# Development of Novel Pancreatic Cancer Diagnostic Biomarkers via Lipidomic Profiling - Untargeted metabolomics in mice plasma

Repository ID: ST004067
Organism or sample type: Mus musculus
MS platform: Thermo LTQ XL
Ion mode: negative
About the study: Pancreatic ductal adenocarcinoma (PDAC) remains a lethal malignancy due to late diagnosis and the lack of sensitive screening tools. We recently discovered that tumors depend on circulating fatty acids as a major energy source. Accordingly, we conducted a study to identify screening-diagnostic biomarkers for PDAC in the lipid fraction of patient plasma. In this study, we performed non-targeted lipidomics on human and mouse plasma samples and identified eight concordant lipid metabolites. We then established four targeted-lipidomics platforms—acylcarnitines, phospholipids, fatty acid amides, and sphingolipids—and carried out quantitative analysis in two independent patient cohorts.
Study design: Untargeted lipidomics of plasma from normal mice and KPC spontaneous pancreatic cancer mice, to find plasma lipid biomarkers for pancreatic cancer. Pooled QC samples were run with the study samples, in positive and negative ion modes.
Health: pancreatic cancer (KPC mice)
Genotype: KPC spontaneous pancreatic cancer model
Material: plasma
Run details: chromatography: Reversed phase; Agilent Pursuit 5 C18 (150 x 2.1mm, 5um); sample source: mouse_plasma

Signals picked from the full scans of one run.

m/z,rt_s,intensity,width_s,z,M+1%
174.0,89,2.0e5,4,-,-
323.1,94,3.0e5,8,-,-
265.1,94,3.1e6,7,1,12
231.1,94,1.4e6,8,1,14
130.1,94,1.2e6,7,-,-
299.1,94,1.1e6,8,-,-
187.1,94,8.4e5,8,-,-
117.0,94,2.1e5,18,-,-
164.1,95,7.9e5,9,-,-
188.0,95,3.8e5,8,-,-
221.1,95,3.4e5,8,-,-
222.0,95,1.6e5,6,-,-
410.2,104,1.6e6,9,1,21
412.2,104,5.1e5,9,-,-
374.2,104,4.7e5,9,-,-
420.2,104,7.1e5,9,1,24
150.9,105,1.5e5,25,-,-
152.9,105,1.5e5,24,-,-
92.9,105,1.1e5,37,-,-
154.9,106,1.7e5,39,-,-
156.9,106,1.1e5,36,-,-
210.8,108,7.4e4,24,-,-
158.9,112,6.1e4,21,-,-
208.8,117,4.3e4,6,-,-
197.8,118,6.9e4,38,-,-
293.2,123,5.5e5,9,1,17
191.1,123,1.0e5,8,-,-
221.2,123,7.0e4,6,-,-
195.8,123,4.9e4,16,-,-
215.0,126,4.3e4,9,-,-
390.2,131,2.7e5,8,1,22
426.2,131,6.4e4,4,-,-
235.2,134,8.9e4,10,-,-
173.0,134,4.6e4,20,-,-
158.9,135,7.4e4,65,-,-
233.9,143,1.8e5,37,-,-
164.9,143,1.3e5,77,-,-
235.9,143,1.2e5,38,-,-
265.1,149,4.1e5,21,-,-
297.2,154,3.9e5,24,1,16
